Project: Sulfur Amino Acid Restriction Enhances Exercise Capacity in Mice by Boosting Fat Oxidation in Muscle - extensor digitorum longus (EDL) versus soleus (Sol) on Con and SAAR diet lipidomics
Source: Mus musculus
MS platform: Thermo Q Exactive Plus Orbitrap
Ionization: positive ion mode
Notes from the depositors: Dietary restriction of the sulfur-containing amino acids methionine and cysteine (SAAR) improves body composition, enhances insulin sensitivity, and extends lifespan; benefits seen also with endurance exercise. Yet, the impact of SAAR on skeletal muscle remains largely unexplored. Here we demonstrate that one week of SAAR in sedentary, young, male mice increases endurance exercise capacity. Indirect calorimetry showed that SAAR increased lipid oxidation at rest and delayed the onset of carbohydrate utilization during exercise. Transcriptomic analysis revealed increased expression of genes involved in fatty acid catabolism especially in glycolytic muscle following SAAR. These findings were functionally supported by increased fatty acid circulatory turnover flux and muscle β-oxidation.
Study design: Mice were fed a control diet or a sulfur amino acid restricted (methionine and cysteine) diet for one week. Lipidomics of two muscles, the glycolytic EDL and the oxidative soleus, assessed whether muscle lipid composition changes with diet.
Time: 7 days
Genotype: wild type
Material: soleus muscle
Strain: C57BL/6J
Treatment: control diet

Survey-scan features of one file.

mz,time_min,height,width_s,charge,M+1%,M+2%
764.479,6.69,8.1e4,31,-,-,-
874.786,6.69,7.9e4,36,-,-,-
269.190,6.69,7.7e4,9,-,-,-
748.447,6.69,7.6e4,26,-,-,-
297.184,6.69,7.6e4,7,-,-,-
844.453,6.69,7.5e4,15,-,-,-
618.348,6.69,7.4e4,42,-,-,-
738.463,6.69,6.9e4,28,-,-,-
614.447,6.69,6.7e4,10,-,-,-
798.448,6.69,6.5e4,18,-,-,-
434.238,6.71,3.4e5,26,-,-,-
624.359,6.71,3.2e5,57,1,30,-
668.385,6.71,3.0e5,23,1,35,-
698.396,6.71,2.4e5,41,1,35,-
456.332,6.71,2.2e5,42,-,-,-
430.280,6.71,2.1e5,95,-,-,-
652.390,6.71,2.1e5,50,1,34,-
706.437,6.71,1.9e5,42,-,-,-
620.364,6.71,1.7e5,67,-,-,-
311.221,6.71,1.6e5,73,-,-,-
532.312,6.71,1.5e5,90,-,-,-
470.347,6.71,1.5e5,80,-,-,-
325.237,6.71,1.5e5,13,-,-,-
309.170,6.71,1.4e5,32,-,-,-
458.275,6.71,1.3e5,78,-,-,-
616.405,6.71,1.3e5,68,-,-,-
646.416,6.71,1.1e5,77,-,-,-
806.417,6.71,1.1e5,19,-,-,-
754.458,6.71,1.0e5,47,-,-,-
768.437,6.71,9.8e4,47,-,-,-
676.390,6.71,8.9e4,50,-,-,-
307.190,6.71,8.7e4,29,-,-,-
712.375,6.71,8.7e4,50,-,-,-
618.421,6.71,8.6e4,68,-,-,-
383.242,6.71,8.2e4,25,-,-,-
326.196,6.71,7.8e4,12,-,-,-
385.222,6.71,7.7e4,25,-,-,-
614.390,6.71,7.5e4,45,-,-,-
780.437,6.71,7.3e4,35,-,-,-
784.433,6.71,6.6e4,10,-,-,-
718.437,6.71,6.6e4,25,-,-,-
550.322,6.74,4.3e5,66,1,22,-
267.195,6.74,3.2e5,71,-,-,-
334.186,6.74,3.1e5,9,-,-,-
274.274,6.74,2.7e5,18,-,-,-
464.300,6.74,2.4e5,26,1,30,-
632.400,6.74,2.1e5,51,-,-,-
762.390,6.74,1.5e5,22,-,-,-
251.128,6.74,1.4e5,15,-,-,-
694.401,6.74,1.4e5,64,-,-,-
332.296,6.74,1.3e5,25,-,-,-
316.248,6.74,1.3e5,12,-,-,-
468.332,6.74,1.2e5,51,-,-,-
518.347,6.74,1.2e5,26,-,-,-
692.421,6.74,1.1e5,73,-,-,-
329.174,6.74,1.0e5,13,-,-,-
325.285,6.74,9.8e4,6,-,-,-
353.232,6.74,9.5e4,64,-,-,-
694.437,6.74,9.4e4,53,-,-,-
526.374,6.74,9.0e4,69,-,-,-
676.426,6.74,8.9e4,55,-,-,-
254.211,6.74,7.9e4,9,-,-,-
838.479,6.74,7.4e4,19,-,-,-
681.425,6.74,6.9e4,18,-,-,-
852.495,6.74,6.8e4,25,-,-,-
606.385,6.76,2.7e5,70,1,33,-
645.309,6.76,2.0e5,22,-,-,-
377.196,6.76,1.7e5,31,-,-,-
754.422,6.76,1.3e5,58,-,-,-
602.390,6.76,1.0e5,83,-,-,-
812.464,6.76,9.7e4,55,-,-,-
736.448,6.76,9.3e4,71,-,-,-
764.443,6.76,9.2e4,34,-,-,-
770.417,6.76,9.2e4,50,-,-,-
648.431,6.76,9.1e4,61,-,-,-
756.401,6.76,7.7e4,10,-,-,-
556.348,6.76,7.5e4,42,-,-,-
426.357,6.76,7.3e4,9,-,-,-
678.442,6.76,6.6e4,22,-,-,-
722.432,6.78,3.7e5,25,1,37,-
616.463,6.78,3.6e5,23,1,33,-
313.237,6.78,3.2e5,12,-,-,-
792.365,6.78,3.1e5,16,1,41,-
412.342,6.78,2.4e5,15,-,-,-
320.206,6.78,1.9e5,9,-,-,-
680.385,6.78,1.5e5,77,-,-,-
498.342,6.78,1.2e5,93,-,-,-
533.351,6.78,1.0e5,70,-,-,-
512.358,6.78,1.0e5,74,-,-,-
724.412,6.78,9.6e4,48,-,-,-
376.269,6.78,9.5e4,7,-,-,-
330.264,6.78,8.5e4,28,-,-,-
660.395,6.78,8.3e4,61,-,-,-
555.277,6.78,7.9e4,64,-,-,-
367.211,6.78,7.3e4,54,-,-,-
674.411,6.78,7.2e4,26,-,-,-
425.253,6.78,6.4e4,32,-,-,-
418.222,6.81,5.4e5,28,1,24,-
462.306,6.81,4.0e5,16,1,23,-
358.295,6.81,1.9e5,12,-,-,-
